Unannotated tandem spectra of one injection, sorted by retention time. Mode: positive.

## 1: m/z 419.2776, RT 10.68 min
strong (>30%): 111.008 123.080 135.000 136.038 171.092 179.065 191.062 195.875 213.104 217.071 219.101 227.140 230.890 235.137 241.104 245.114 246.018 249.178 250.137 252.092 266.172 267.121 287.116 300.169 305.136 310.713 311.282 313.195 333.158 334.171 347.144 361.171 364.227 399.275 417.252 417.385

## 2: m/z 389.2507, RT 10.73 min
strong (>30%): 389.249
medium (5-30%): 93.871 179.000 223.091 315.168 331.254 346.302 387.201 387.236 387.276
weak (<5%): 46.993 119.012 123.117 139.073 148.123 157.980 168.106 178.990 181.120 183.854 188.984 193.160 197.119 197.897 203.108 233.094 255.053 273.072 277.177 303.141 317.210 329.237 332.262 333.224 349.160 373.235

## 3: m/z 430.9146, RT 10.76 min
strong (>30%): 158.962 226.949
medium (5-30%): 89.962 109.063 123.045 123.080 138.133 193.122 209.114 219.203 242.142 249.295 270.244 275.179 277.171 294.127 305.242 317.250 318.993 319.179 320.196 334.206 345.214 359.123 361.234 361.261 364.257 375.331 385.236 390.193 426.357 428.271 428.317 429.284 429.317 429.328

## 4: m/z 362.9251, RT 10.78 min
strong (>30%): 158.964 226.952 361.165 361.227 361.272
medium (5-30%): 90.979 123.040 135.084 151.083 165.083 172.112 173.132 181.088 195.102 219.064 237.101 247.123 247.167 249.107 261.023 261.139 275.151 291.233 293.053 298.155 301.090 301.174 301.211 303.154 305.173 317.196 347.196 360.199 360.403 361.113 361.173

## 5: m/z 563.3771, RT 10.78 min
strong (>30%): 226.950 561.452 563.375
medium (5-30%): 99.081 99.114 122.058 153.056 158.960 191.174 193.086 205.079 216.923 219.173 223.101 245.227 256.273 282.313 295.145 296.330 305.172 319.222 323.115 349.201 375.339 456.176 467.713 504.483 532.833 560.424 561.248 561.289 561.356 561.408 561.512 561.542 561.732

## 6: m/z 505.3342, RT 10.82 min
strong (>30%): 505.334
medium (5-30%): 121.103 123.039 125.026 137.066 139.033 182.085 201.074 228.243 239.144 264.115 301.176 302.200 321.200 333.276 347.175 352.186 353.176 378.302 383.137 404.211 416.377 417.292 437.224 444.382 457.288 457.409 470.285 487.410 502.380 502.463 503.218 503.320 503.360 503.408 503.524

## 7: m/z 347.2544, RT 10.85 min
strong (>30%): 81.117 95.088 123.080 165.126 174.067 178.986 179.143 193.075 201.113 203.103 223.097 226.095 235.095 268.157 273.164 284.157 287.137 289.147 289.171 289.212 291.154 291.192 291.233 345.159 345.210
medium (5-30%): 74.947 195.090 213.104 279.140 305.126 329.709 345.187

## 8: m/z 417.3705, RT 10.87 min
strong (>30%): 107.085 109.099 119.086 123.120 129.053 147.110 149.013 149.091 150.094 173.050 179.066 181.082 217.036 228.126 237.120 265.099 291.175 301.125 301.159 303.179 317.211 319.181 325.183 333.214 347.147 349.200 359.134 361.250 371.246 372.683 415.203 415.245 415.297 415.341 415.375 417.367

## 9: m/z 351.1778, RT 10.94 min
strong (>30%): 76.106 111.086 123.038 123.115 135.079 137.095 147.090 147.114 149.091 152.107 154.102 177.090 194.108 195.099 203.145 210.076 213.104 215.038 217.039 219.040 221.116 236.822 253.071 253.102 276.126 277.152 284.285 291.151 293.139 294.185 303.197 331.207 334.133 349.156 349.170 349.198

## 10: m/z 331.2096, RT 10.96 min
strong (>30%): 331.208
medium (5-30%): 109.107 180.146 193.081 200.200 201.178 204.168 209.117 214.123 229.107 250.998 257.169 261.132 271.139 273.171 303.180 313.193 313.852 316.233 329.139 329.196
weak (<5%): 161.093 197.112 305.152

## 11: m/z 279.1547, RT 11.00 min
strong (>30%): 111.045 123.076 151.955 165.055 169.972 170.970 179.967 195.998 202.091 212.011 214.013 224.011 251.150 260.194 277.152 277.182
medium (5-30%): 147.961 164.110

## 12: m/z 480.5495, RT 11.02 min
strong (>30%): 480.551
medium (5-30%): 107.081 125.133 179.071 179.103 181.090 183.064 191.180 209.079 215.128 225.111 226.952 233.113 253.153 279.117 291.121 302.186 309.180 321.243 335.193 353.136 359.187 363.238 370.117 391.212 396.212 415.220 418.178 418.207 418.255 423.265 424.318 477.267 478.261 478.308 478.344

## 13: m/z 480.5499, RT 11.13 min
strong (>30%): 480.546
medium (5-30%): 130.161 141.014 177.088 180.080 216.067 223.098 231.127 235.134 239.125 242.281 251.087 253.141 275.087 279.149 291.219 298.179 305.127 306.136 307.231 334.174 349.168 373.302 375.278 393.787 417.251 420.269 425.188 444.666 477.273 477.302 477.360 477.419 477.943 478.398 478.477

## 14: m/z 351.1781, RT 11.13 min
strong (>30%): 53.050 94.873 109.099 111.082 123.036 135.079 165.050 220.108 249.141 275.174 291.247 295.152 332.184 349.184 349.287
medium (5-30%): 123.060 123.082 125.091 137.092 179.146 193.083 207.056 216.919 223.093 233.113 235.135 251.124 254.142 263.159 282.171 285.145 287.212 291.158 333.243 337.145 351.179

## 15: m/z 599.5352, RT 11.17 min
strong (>30%): 226.951 268.300 597.520 599.539
medium (5-30%): 113.061 123.040 123.115 174.930 178.052 229.004 229.082 240.126 265.138 265.150 291.230 309.155 319.109 325.067 325.907 342.203 350.686 431.371 443.277 443.386 444.447 487.301 487.378 501.486 514.969 529.367 533.442 541.391 542.418 597.284 597.337 597.392

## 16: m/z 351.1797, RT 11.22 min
strong (>30%): 111.117 120.016 123.035 123.071 137.101 141.063 142.117 151.073 165.120 196.976 209.081 227.062 235.167 243.834 261.147 291.119 292.299 293.133 303.195 307.190 314.987 333.306 335.140 335.199 349.185 349.255 351.175
medium (5-30%): 208.978 217.044 217.158 275.117 278.142 279.116 293.099 331.170 347.906

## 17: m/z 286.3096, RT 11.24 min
strong (>30%): 109.098 143.058 143.127 185.105 190.163 211.952 214.143 217.090 224.133 229.100 284.197 284.224 284.323
medium (5-30%): 135.128 217.150

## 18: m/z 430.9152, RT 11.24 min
strong (>30%): 56.074 90.973 158.965 226.947 227.029 261.146 293.144 371.224 415.271 429.184 429.284 429.300
medium (5-30%): 147.039 158.887 160.109 164.084 186.976 197.077 223.124 250.109 250.194 259.164 263.123 273.131 275.157 291.083 303.172 343.161 346.306 357.186 361.280 371.189 375.173 375.246 383.261 415.200

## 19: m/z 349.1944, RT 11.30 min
strong (>30%): 107.050 107.085 131.084 139.110 140.037 148.125 153.009 158.188 163.063 165.088 166.993 175.074 179.063 191.066 191.105 192.102 210.119 217.044 221.113 241.302 242.289 257.212 263.197 276.132 283.151 289.214 291.155 291.178 293.130 302.171 303.199 308.759 329.203 347.128 347.210 347.255

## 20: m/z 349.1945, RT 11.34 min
strong (>30%): 112.077 123.041 153.095 163.069 164.914 165.049 167.065 171.066 179.106 191.069 193.075 195.093 202.153 205.087 207.098 215.023 221.071 221.151 223.133 231.102 235.088 235.130 237.104 237.141 261.173 273.137 273.865 287.154 290.113 291.154 303.151 320.152 331.189 347.154 347.197 347.253

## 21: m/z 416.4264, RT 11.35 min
strong (>30%): 416.421
medium (5-30%): 55.966 109.099 121.063 123.040 123.080 133.026 167.073 172.137 173.021 175.030 191.072 195.106 199.091 217.074 219.096 227.110 235.128 249.103 257.123 269.136 277.138 277.175 279.083 287.080 287.198 305.248 313.182 315.143 331.189 347.141 347.183 361.230 362.195 413.308 414.382

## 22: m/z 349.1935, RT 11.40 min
strong (>30%): 67.971 107.054 107.069 121.062 123.122 153.017 159.068 161.108 163.077 175.030 182.080 190.018 191.066 193.090 194.089 203.099 205.119 231.048 237.105 242.191 251.089 259.132 261.182 263.117 287.141 292.124 293.128 295.142 303.194 303.228 304.186 305.134 347.153 347.180 347.209 347.250

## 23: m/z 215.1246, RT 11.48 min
strong (>30%): 90.056 140.103 156.080 183.085 199.103

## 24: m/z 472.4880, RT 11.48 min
strong (>30%): 472.486
medium (5-30%): 80.987 103.008 123.044 123.115 132.987 134.998 147.008 157.123 169.085 170.151 172.114 173.013 223.103 242.900 267.105 273.094 276.132 315.194 319.180 372.241 375.246 385.300 387.336 396.170 397.150 403.251 414.150 417.226 427.352 429.268 430.292 455.329 457.286 469.163 470.310

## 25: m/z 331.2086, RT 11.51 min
strong (>30%): 331.207
medium (5-30%): 101.056 109.103 151.066 151.857 163.145 164.105 252.761 265.132 288.894 289.107 329.186 329.211
weak (<5%): 202.136 275.191

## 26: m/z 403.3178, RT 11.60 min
strong (>30%): 120.048 167.110 176.085 177.128 205.148 219.097 227.085 230.091 234.160 249.177 259.133 267.116 269.078 313.195 315.226 317.162 329.199 331.221 333.156 334.224 336.273 339.141 339.229 343.174 347.178 348.221 349.198 358.140 359.281 387.257 388.290 401.117 401.186 401.230 401.301 403.323

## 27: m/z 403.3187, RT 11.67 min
strong (>30%): 113.059 143.071 155.107 158.980 161.138 163.077 193.042 197.084 203.108 205.187 219.100 226.078 235.166 240.210 245.146 247.054 249.113 249.148 258.198 267.116 269.137 279.161 292.236 301.146 313.201 315.194 319.146 319.235 331.211 332.206 345.237 347.230 348.265 359.255 401.288 403.318

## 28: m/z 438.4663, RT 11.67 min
strong (>30%): 438.464
medium (5-30%): 104.991 109.102 119.086 144.137 147.118 151.076 154.085 162.102 175.109 179.064 221.155 228.231 235.169 242.292 245.065 251.090 251.121 253.078 256.930 257.147 259.055 295.193 305.061 322.207 340.358 365.221 371.163 373.099 378.311 385.233 396.030 399.746 422.995 436.200 436.366

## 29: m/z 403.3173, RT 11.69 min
strong (>30%): 121.063 135.118 151.124 174.131 192.111 221.154 226.946 234.122 235.092 239.932 255.149 261.104 264.034 277.168 293.110 296.326 304.182 305.245 306.132 314.201 317.249 319.145 330.129 331.210 333.158 334.169 337.094 341.180 345.237 356.220 359.122 401.226 401.267 401.302 401.334 403.317

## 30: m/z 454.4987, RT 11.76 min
strong (>30%): 454.501
medium (5-30%): 90.973 101.060 123.039 123.113 125.062 132.983 137.097 164.917 170.198 179.103 181.116 184.992 199.219 219.854 226.119 226.197 226.250 230.249 235.101 249.057 254.279 255.125 256.059 258.283 279.161 282.329 317.161 320.188 385.275 393.254 400.287 414.050 420.224 436.483 452.523

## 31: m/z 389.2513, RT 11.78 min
strong (>30%): 389.251
medium (5-30%): 104.993 123.078 193.075 273.125 329.270 371.183 387.234
weak (<5%): 101.060 109.915 133.097 170.084 174.071 177.082 178.992 179.064 181.118 184.976 188.979 209.083 215.126 236.180 246.988 249.117 252.110 255.156 257.064 261.144 263.119 273.197 293.135 300.166 331.196 333.167 355.035 366.044

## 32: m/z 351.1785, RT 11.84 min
strong (>30%): 109.065 124.053 149.091 181.127 223.088 235.134 265.105 291.150 349.177
medium (5-30%): 125.021 132.987 147.871 151.026 181.074 185.105 193.085 193.121 203.176 217.000 221.107 228.161 251.133 252.169 254.297 275.131 277.102 291.188 291.225 293.130 293.175 294.179 303.179 331.196 331.225 332.196 338.051

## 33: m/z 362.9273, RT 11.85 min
strong (>30%): 158.961 226.950 361.160 361.226 361.270
medium (5-30%): 123.040 137.059 149.057 162.137 165.106 177.127 181.089 192.066 205.130 207.035 207.127 209.070 223.091 233.073 233.113 249.179 250.182 251.125 257.191 263.162 273.146 273.180 275.161 275.233 291.182 291.226 301.146 303.228 305.168 323.136 360.206

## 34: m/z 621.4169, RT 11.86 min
strong (>30%): 621.422
medium (5-30%): 117.094 158.969 164.074 197.016 226.950 232.162 241.278 260.980 282.314 284.902 285.289 306.170 308.337 331.182 333.166 333.221 345.199 345.225 353.237 365.187 366.241 493.549 494.549 508.551 509.552 520.582 522.591 547.340 553.446 555.341 562.432 579.624 618.512 619.404 619.477

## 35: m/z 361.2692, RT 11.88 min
strong (>30%): 81.907 103.052 119.088 151.110 152.075 153.059 157.138 158.965 159.970 175.012 181.080 191.073 193.091 205.036 205.084 229.131 249.103 251.121 255.155 259.122 268.298 275.204 291.073 291.229 293.179 301.166 302.161 306.214 307.160 315.186 319.138 321.204 343.143 359.149 359.205 359.269

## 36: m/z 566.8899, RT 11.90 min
strong (>30%): 226.951 284.293 565.354
medium (5-30%): 96.055 119.088 152.137 158.963 173.024 183.034 183.067 227.954 240.268 256.262 258.274 268.289 277.188 282.315 283.124 285.298 288.008 292.157 319.261 325.064 329.117 363.222 364.076 367.907 375.243 411.251 433.211 454.510 500.391 510.555 563.378 564.380 565.311

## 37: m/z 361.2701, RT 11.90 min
strong (>30%): 158.963 305.123 359.258
medium (5-30%): 90.973 101.058 108.093 123.042 134.072 155.107 157.019 158.902 193.047 197.108 199.089 203.136 218.081 219.034 220.055 221.080 231.105 233.210 236.109 247.162 264.160 275.154 277.138 291.154 301.170 303.155 304.869 305.241 313.185 315.161 319.177 359.224 361.271

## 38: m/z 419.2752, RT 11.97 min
strong (>30%): 119.083 123.122 135.091 137.134 149.093 153.135 174.141 181.114 190.086 193.082 193.199 209.071 213.006 237.110 245.015 247.160 249.147 273.157 277.152 283.188 284.150 289.144 293.132 300.210 307.230 313.168 313.203 331.359 350.720 361.227 361.264 403.271 407.691 417.257 417.326 417.370

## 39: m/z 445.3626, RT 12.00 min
strong (>30%): 235.126 443.316 443.348 445.365
medium (5-30%): 115.072 178.987 193.087 203.114 206.009 215.094 217.071 219.132 221.110 226.946 291.230 305.219 309.216 316.205 317.175 319.213 333.264 339.044 355.196 359.265 377.208 385.205 385.279 387.242 389.162 389.274 389.313 400.235 426.251 427.281 443.202 443.274

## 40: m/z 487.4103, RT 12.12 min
strong (>30%): 158.963 245.211 334.349 361.150 427.285 427.314 443.396 446.429 453.269 485.325 487.411
medium (5-30%): 104.985 114.094 137.055 155.062 181.088 191.172 235.132 235.166 240.266 256.952 266.151 270.114 277.179 279.181 312.299 317.211 334.374 400.327 404.247 419.309 420.164 431.320 461.307

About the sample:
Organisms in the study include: Acropora, Porites
Instrument: maXis
Sample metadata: material: coral or algae tissue disc; transect sample: C; setting: Millennium island; extract: 70% methanol; method: maXis qTOF positive mode
Dataset: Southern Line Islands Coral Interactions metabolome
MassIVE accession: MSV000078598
